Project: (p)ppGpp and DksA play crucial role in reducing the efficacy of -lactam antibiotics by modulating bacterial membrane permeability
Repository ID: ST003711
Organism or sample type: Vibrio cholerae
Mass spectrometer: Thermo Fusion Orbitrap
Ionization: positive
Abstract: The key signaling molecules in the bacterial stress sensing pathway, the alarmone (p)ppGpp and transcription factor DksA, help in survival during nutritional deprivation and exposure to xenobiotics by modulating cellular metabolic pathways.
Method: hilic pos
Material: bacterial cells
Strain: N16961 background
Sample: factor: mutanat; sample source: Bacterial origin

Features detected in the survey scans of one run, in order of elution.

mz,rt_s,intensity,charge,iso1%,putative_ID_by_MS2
251.1854,75,9.7e4,-,-,
332.2789,75,9.0e4,-,-,C18H38NO4+
112.8958,75,8.3e4,-,-,
262.0744,77,2.6e5,-,-,C10H16NO5S+
529.3847,77,9.9e4,-,-,
290.2691,79,6.7e6,1,16,C16H36NO3+
485.3585,79,1.2e6,1,27,
399.3582,79,1.2e6,1,22,
688.4911,79,1.2e6,1,39,
716.5224,79,9.2e5,1,44,PE 34:2; C39H74NO8P [M+H]+
690.5072,79,8.9e5,-,-,
243.1829,79,7.1e5,2,30,
427.3894,79,5.2e5,1,28,
662.4755,79,2.7e5,1,39,
521.3353,79,1.9e5,1,30,
334.2949,79,1.3e5,-,-,
585.3746,79,1.1e5,-,-,
304.3000,80,1.1e8,1,22,C21H38N [M]+
332.3313,80,3.7e7,1,25,C23H42N [M]+
274.2742,80,3.1e7,1,18,
302.3056,80,9.2e6,1,19,
452.2773,80,6.1e6,1,23,LPE 16:1; C21H42NO7P [M+H]+
454.2929,80,5.8e6,1,23,LPE 16:0; C21H44NO7P [M+H]+
480.3085,80,4.8e6,1,24,LPE 18:1; C23H46NO7P [M+H]+
318.3004,80,4.6e6,1,20,
330.3367,80,1.5e6,1,24,C20H44NO2+
346.3315,80,1.3e6,1,23,
426.2615,80,1.0e6,1,21,
374.3628,80,5.4e5,1,21,
490.2330,80,3.9e5,1,30,
371.3269,80,3.6e5,-,-,
356.3523,80,3.5e5,-,-,
372.2434,80,3.4e5,1,30,
492.2487,80,3.3e5,1,22,
256.2999,80,2.9e5,1,22,
518.2644,80,2.7e5,1,26,
306.2640,80,2.1e5,-,-,
258.2792,80,1.7e5,-,-,
437.3141,80,1.6e5,-,-,
302.8955,80,1.6e5,-,-,
305.7143,80,1.6e5,-,-,
424.2459,80,1.4e5,-,-,
286.3103,80,1.4e5,-,-,
358.2278,80,1.4e5,-,-,
362.3267,80,1.2e5,-,-,
360.3625,80,1.2e5,-,-,
718.5041,80,1.1e5,1,40,
530.2048,80,9.3e4,-,-,
356.2562,80,9.1e4,-,-,
244.2635,80,9.0e4,-,-,
650.3956,80,8.4e4,2,52,
212.2373,80,8.1e4,-,-,
606.3690,80,7.9e4,2,65,
528.1888,80,7.8e4,-,-,
672.4091,80,7.4e4,-,-,
465.3454,80,7.3e4,-,-,
694.4221,80,7.1e4,-,-,
432.2803,80,7.1e4,-,-,
562.3433,80,7.0e4,2,39,
716.4352,80,6.9e4,2,69,
246.2429,82,2.6e6,1,14,C14H32NO2+
230.2479,82,5.0e5,1,16,
288.2535,84,1.1e5,1,14,
604.3837,84,7.4e4,-,-,
340.2596,86,6.7e5,1,20,C18H34N3O3+
453.3435,86,4.2e5,1,29,C24H45N4O4+
285.2286,86,3.8e5,1,15,
566.4277,86,2.4e5,1,32,
174.1601,86,1.8e5,1,9,
378.2154,86,1.8e5,1,20,
398.3127,86,1.6e5,1,18,
491.2995,86,1.4e5,1,27,
262.2377,86,1.0e5,-,-,
140.0020,86,7.1e4,-,-,
511.3967,86,7.1e4,1,26,
227.1755,88,7.4e5,1,14,C12H23N2O2+
265.1313,88,1.9e5,1,12,
136.9403,88,1.3e5,-,-,
245.1860,88,7.1e4,-,-,
298.0969,89,3.0e5,-,-,5'-methylthioadenosine; C11H15N5O3S [M+H]+
296.1355,91,9.3e5,1,13,
112.8958,91,2.1e5,-,-,
114.8928,96,7.1e4,-,-,
754.9257,100,1.2e5,-,-,
756.9229,100,9.9e4,-,-,
752.9286,100,9.7e4,-,-,
349.0546,100,8.8e4,1,17,
79.0214,102,2.4e5,-,-,
332.3314,103,1.4e6,1,25,C23H42N [M]+
311.0988,103,8.0e5,1,14,C12H15N4O6+
304.3001,105,3.7e6,1,23,C21H38N [M]+
137.0459,105,1.2e5,1,7,C5H5N4O+
218.2116,116,1.0e6,1,13,C12H28NO2+
733.9962,116,3.3e5,1,7,
731.9991,116,2.8e5,-,-,
730.0021,116,1.4e5,-,-,
737.9904,118,1.7e5,1,6,
480.3086,123,1.7e5,1,22,LPE 18:1; C23H46NO7P [M+H]+
454.2929,125,2.5e5,1,24,LPE 16:0; C21H44NO7P [M+H]+
393.2862,127,1.3e6,1,22,
432.2383,127,7.2e5,1,26,
415.2117,127,5.5e5,1,27,
274.2741,127,3.6e5,-,-,
376.2595,127,2.8e5,-,-,
452.2773,128,1.7e5,1,26,LPE 16:1; C21H42NO7P [M+H]+
332.3313,132,1.0e6,1,25,C23H42N [M]+
605.0636,132,1.2e5,-,-,
556.0544,132,1.1e5,1,36,
873.0750,134,1.5e5,-,-,
872.0765,134,1.3e5,-,-,
304.3000,139,2.3e6,1,22,C21H38N [M]+
551.0618,141,2.1e5,-,-,
555.0559,141,1.6e5,-,-,
389.0565,141,7.5e4,-,-,
606.0622,141,7.2e4,-,-,
497.0600,142,1.6e5,-,-,
871.0780,142,9.4e4,-,-,
713.0674,144,4.4e6,1,8,
711.0703,144,3.7e6,1,9,
717.0612,144,2.0e6,1,6,
709.0733,144,1.9e6,1,8,
707.0759,144,4.7e5,1,7,
287.0441,144,3.3e5,-,-,
553.0588,144,2.9e5,-,-,
177.0435,144,2.4e5,-,-,
499.0570,144,2.1e5,1,10,
391.0535,144,1.8e5,-,-,
444.0568,144,1.8e5,1,23,
393.0506,144,1.8e5,-,-,
289.0411,144,1.1e5,-,-,
660.0637,144,1.0e5,1,11,
658.0667,144,9.3e4,-,-,
503.0511,144,7.2e4,-,-,
338.0503,146,6.0e5,-,-,
285.0471,146,5.1e5,-,-,
340.0474,146,4.7e5,-,-,
552.0603,146,3.4e5,-,-,
283.0500,146,3.3e5,-,-,
554.0573,146,2.9e5,-,-,
336.0532,146,2.9e5,-,-,
721.0549,146,2.7e5,1,6,
179.0406,146,2.4e5,-,-,
446.0538,146,2.0e5,1,17,
342.0444,146,1.9e5,-,-,
874.0736,146,1.5e5,1,82,
550.0633,146,1.5e5,-,-,
607.0606,146,1.2e5,-,-,
395.0477,146,9.3e4,-,-,
181.0376,146,8.7e4,-,-,
232.0438,146,7.5e4,-,-,
113.0347,149,9.8e4,-,-,
245.0768,149,7.6e4,-,-,
326.1096,151,6.7e5,1,15,
137.0459,153,1.1e7,1,5,
273.0844,153,7.3e5,1,11,C10H9N8O2+
136.0619,153,6.2e5,1,4,
138.0429,153,1.6e5,1,5,
754.9258,153,9.4e4,-,-,
756.9229,153,7.9e4,-,-,
752.9285,153,7.3e4,-,-,
268.1042,154,5.9e6,1,11,
124.0394,154,3.3e6,1,7,C6H6NO2+
393.2861,154,7.3e5,1,23,
432.2382,154,6.3e5,1,25,
473.2647,154,5.6e5,1,26,
415.2116,154,4.1e5,1,26,
404.1426,154,3.8e5,1,16,
231.1704,154,3.1e5,1,12,C11H23N2O3+
453.1674,154,1.6e5,-,-,
376.2595,154,1.4e5,1,22,
272.1003,154,1.1e5,-,-,
269.1015,154,1.1e5,1,8,
434.3127,154,1.0e5,-,-,
311.0402,154,1.0e5,1,10,C10H8KN8O2+
195.0989,154,9.6e4,1,11,
182.1037,154,8.1e4,1,9,
302.2075,156,1.0e5,1,13,
175.0018,158,1.5e6,1,6,
159.0278,158,1.6e5,-,-,
356.9653,158,7.1e4,1,10,
364.0654,163,2.2e5,1,12,
331.1249,163,7.4e4,-,-,
112.8958,168,1.8e5,-,-,
217.1547,168,7.4e4,-,-,
372.2435,170,2.0e5,1,28,C25H30N3+
291.0490,170,1.8e5,1,14,C8H12N4O6P+
288.1918,170,8.9e4,1,12,C13H26N3O4+
258.2792,172,3.1e5,1,15,
246.2064,172,1.1e5,-,-,C13H28NO3+
543.2047,172,7.3e4,1,22,
276.1079,176,5.9e6,1,12,C11H18NO7+
314.0638,176,4.7e6,1,12,
589.1644,176,1.6e6,1,25,
573.1904,176,1.3e6,1,23,
334.1610,176,9.0e5,1,13,
298.0898,176,6.7e5,1,12,
321.1657,176,6.5e5,1,14,C13H25N2O7+
551.2083,176,4.9e5,1,28,C22H35N2O14+
352.0196,176,2.7e5,1,14,
186.0761,176,2.2e5,1,7,C8H12NO4+
138.0550,176,1.0e5,-,-,C7H8NO2+
627.1202,176,9.8e4,-,-,
336.0456,176,9.5e4,-,-,
425.9522,176,8.4e4,1,12,
387.1511,177,9.2e4,-,-,
359.2295,179,1.0e5,1,14,
302.1963,183,8.5e6,1,16,
220.1181,183,5.7e5,1,9,pantothenic acid; C9H17NO5 [M+H]+
233.1496,183,2.2e5,1,13,
258.1700,183,1.7e5,-,-,C13H24NO4+
231.1703,183,7.6e4,-,-,C11H23N2O3+
358.2278,184,2.2e5,-,-,
136.9402,184,8.4e4,-,-,
345.2135,186,9.2e4,1,14,C15H29N4O5+
290.1710,186,7.0e4,-,-,C12H24N3O5+
230.2479,188,3.1e6,1,16,
139.0503,188,2.6e6,1,7,Urocanic acid; C6H6N2O2 [M+H]+
219.1339,188,1.4e5,-,-,
402.2123,188,9.9e4,-,-,C19H32NO8+
223.0938,188,9.5e4,1,10,C8H11N6O2+
112.0507,190,3.7e5,1,5,
288.2533,192,3.0e5,-,-,C16H34NO3+
174.1852,192,1.6e5,-,-,
244.2271,192,1.4e5,-,-,
130.1591,192,7.7e4,-,-,
380.1313,195,1.2e5,1,17,
453.1674,195,8.1e4,-,-,
221.1698,199,1.3e5,2,28,
439.3297,199,7.6e4,1,21,
285.0829,202,1.6e5,1,11,
246.2427,207,7.1e4,1,16,C14H32NO2+
307.0440,211,4.4e6,1,11,
575.1246,211,7.4e5,1,23,C20H24KN8O10+
291.0700,211,3.7e5,1,12,
559.1506,211,1.3e5,-,-,C20H24N8NaO10+
305.0283,211,1.1e5,-,-,
344.9998,211,9.1e4,-,-,
314.1458,211,8.9e4,1,15,
613.0804,211,7.8e4,1,24,
649.0571,211,7.7e4,1,29,
202.1802,213,8.6e6,1,11,4-Hydroxy-1-(2-hydroxyethyl)-2;2;6;6-tetramethylpiperidine; C11H23NO2 [M+H]+
537.1688,213,1.1e6,1,20,C20H25N8O10+
380.9764,213,9.6e4,-,-,
137.0459,214,5.7e6,1,5,
269.0881,214,3.6e6,1,12,
327.1411,214,4.8e5,1,13,
267.0723,214,2.2e5,1,11,C10H11N4O5+
268.1040,214,9.2e4,-,-,C10H14N5O4+
138.0428,214,8.0e4,-,-,
420.1375,222,1.2e5,1,17,
458.0934,222,8.5e4,1,16,
302.1964,229,2.3e6,1,17,
152.0569,232,1.0e6,1,6,C5H6N5O+
190.0127,232,6.3e5,1,6,
80.0496,237,1.0e5,-,-,C5H6N+
139.0504,246,7.5e5,1,8,Urocanic acid; C6H6N2O2 [M+H]+
112.8958,246,2.0e5,-,-,
114.8928,248,7.1e4,-,-,
432.2383,252,5.8e5,1,26,
393.2861,252,4.9e5,1,23,
473.2648,252,4.6e5,1,29,
244.0929,252,4.3e5,1,10,
415.2116,252,3.6e5,1,25,
112.0507,252,2.5e5,1,4,
453.1675,252,1.5e5,1,26,
273.0484,252,1.5e5,1,9,
434.3127,252,1.1e5,-,-,
304.2999,252,1.0e5,1,21,
376.2595,252,9.7e4,-,-,
268.1041,252,7.9e4,-,-,
754.9257,252,7.7e4,-,-,
282.0487,257,1.8e5,1,10,
150.1126,262,3.7e5,1,6,
260.0531,271,7.0e4,1,10,
120.0809,273,2.6e5,1,8,C8H10N+
166.0864,275,9.5e5,1,12,C9H11NO2 [M+H]+
132.1021,282,1.1e6,1,8,C6H14NO2+
86.0966,282,2.2e5,1,7,
360.0107,282,1.0e5,1,12,
205.0972,282,8.1e4,-,-,Tryptophan; C11H12N2O2 [M+H]+
395.9875,285,9.7e4,-,-,
306.0809,291,2.0e5,1,12,C10H13N5NaO5+
284.0991,292,3.9e6,1,11,C10H14N5O5+
322.0551,292,1.9e6,1,11,C10H13KN5O5+
152.0569,292,9.6e5,1,6,C5H6N5O+
605.1467,292,3.2e5,1,20,C20H26KN10O10+
567.1907,292,3.1e5,1,21,C20H27N10O10+
643.1025,292,7.4e4,-,-,
679.0792,292,7.4e4,-,-,
244.1115,294,9.0e4,-,-,C10H18N3O2S+
342.1521,294,8.6e4,1,13,
360.2130,301,2.0e5,1,18,C16H30N3O6+
137.0459,308,3.2e5,-,-,
307.0440,308,2.5e5,1,12,
304.2999,308,1.8e5,1,25,
202.1802,308,1.7e5,1,11,
274.2741,308,1.4e5,-,-,
269.0881,308,1.1e5,-,-,
268.1041,308,9.8e4,-,-,
118.0864,312,3.3e5,-,-,
143.1180,312,3.0e5,-,-,C7H15N2O+
229.1547,312,1.1e5,1,13,
241.2036,314,1.3e5,2,30,
150.0584,315,3.5e5,1,6,Methionine; C5H11NO2S [M+H]+
186.1601,315,2.2e5,1,10,
133.0319,315,7.0e4,-,-,
158.1541,317,1.2e6,1,11,
114.8929,317,7.3e4,-,-,
74.0966,321,1.0e5,-,-,
247.0579,324,7.6e5,1,7,
285.0137,324,2.1e5,1,7,
322.9696,324,1.6e5,1,6,
118.0864,328,4.9e5,1,6,
346.1973,328,1.5e5,1,17,
72.0809,330,1.3e5,1,4,
174.1602,332,3.7e5,1,9,C8H20N3O+
182.0812,332,3.4e5,1,11,Tyrosine; C9H11NO3 [M+H]+
129.1023,332,1.7e5,-,-,C6H13N2O+
473.2648,335,9.6e4,1,25,
116.0708,337,6.9e5,1,7,
258.1700,337,2.2e5,1,14,C13H24NO4+
175.1441,337,1.4e5,1,8,C8H19N2O2+
344.2657,339,3.7e5,1,17,C16H34N5O3+
140.0020,339,1.9e5,-,-,
181.0285,339,1.7e5,-,-,
159.1129,339,1.1e5,-,-,C7H15N2O2+
165.0509,339,1.0e5,1,8,
199.0013,342,2.7e5,-,-,
200.9967,342,1.1e5,-,-,
228.1707,342,9.9e4,1,12,
263.0697,342,8.1e4,1,12,
112.8958,346,1.9e5,-,-,
136.9403,348,2.2e5,-,-,
203.2230,348,7.9e4,1,10,Spermine; C10H26N4 [M+H]+
296.0295,349,7.3e4,-,-,C5H16NO9P2+
141.1135,351,7.3e4,-,-,Methenamine; C6H12N4 [M+H]+
161.0921,355,9.7e4,-,-,
261.1445,356,1.3e5,1,12,
143.0816,356,9.0e4,-,-,
786.1645,356,8.3e4,1,33,
210.9406,358,1.2e5,-,-,
680.1100,360,1.7e5,-,-,C20H32N3O19P2+
194.1176,360,8.4e4,-,-,C11H16NO2+
560.0790,362,4.6e5,1,17,C15H24N5O14P2+
90.0551,362,4.0e5,-,-,
719.3094,362,2.5e5,1,32,
598.0350,362,1.2e5,-,-,
193.1183,362,7.5e4,-,-,
608.0890,363,3.2e5,1,21,
755.1419,363,2.2e5,-,-,
223.9722,363,1.8e5,-,-,
648.2723,363,1.7e5,1,30,
646.0448,363,1.6e5,1,19,
757.2652,363,1.3e5,1,34,
186.0163,363,1.2e5,-,-,
247.1289,363,1.1e5,-,-,
346.0470,363,9.1e4,-,-,
257.1244,363,8.8e4,-,-,C10H17N4O4+
686.2282,363,8.7e4,1,33,
104.1071,363,6.9e4,-,-,
148.0605,365,2.1e7,1,0,C5H9NO4 [M+H]+
130.0500,365,3.3e6,1,6,
149.0639,365,1.0e6,1,15,
155.9743,365,5.9e5,-,-,
84.0446,365,5.4e5,1,4,
197.0008,365,5.3e5,-,-,
102.0551,365,5.2e5,1,4,C4H8NO2+
217.1183,365,2.9e5,1,9,
308.0911,365,2.4e5,1,9,
570.9168,365,2.1e5,-,-,
662.9135,365,1.2e5,2,70,
199.0012,365,1.1e5,-,-,
588.9273,365,1.1e5,-,-,
173.9848,365,8.4e4,-,-,
175.0715,367,2.4e6,1,7,
381.0796,367,1.7e6,1,14,
490.1767,367,2.1e5,-,-,
120.0656,367,1.4e5,-,-,C4H10NO3+
243.1088,367,1.1e5,1,12,C9H15N4O4+
360.1501,369,3.3e5,1,13,
365.1055,369,1.8e5,1,12,
249.1081,369,1.3e5,-,-,
162.0761,369,1.3e5,-,-,
332.0755,369,1.1e5,-,-,
276.1190,369,7.4e4,-,-,
348.0705,371,7.9e5,1,11,
235.0925,371,2.7e5,1,8,
136.0618,371,1.8e5,1,7,C5H6N5+
217.0819,371,1.7e5,-,-,
247.0938,371,1.6e5,1,13,C10H11N6O2+
173.0921,371,9.1e4,-,-,
315.0588,372,3.9e5,1,10,
217.1295,372,1.8e5,-,-,
173.0210,372,1.6e5,-,-,C3H10O6P+
325.0432,372,1.5e5,1,11,
353.0147,372,1.1e5,-,-,
484.1167,372,9.4e4,1,17,
288.2031,372,8.6e4,-,-,C12H26N5O3+
277.1030,372,8.6e4,-,-,
146.0925,372,7.8e4,-,-,
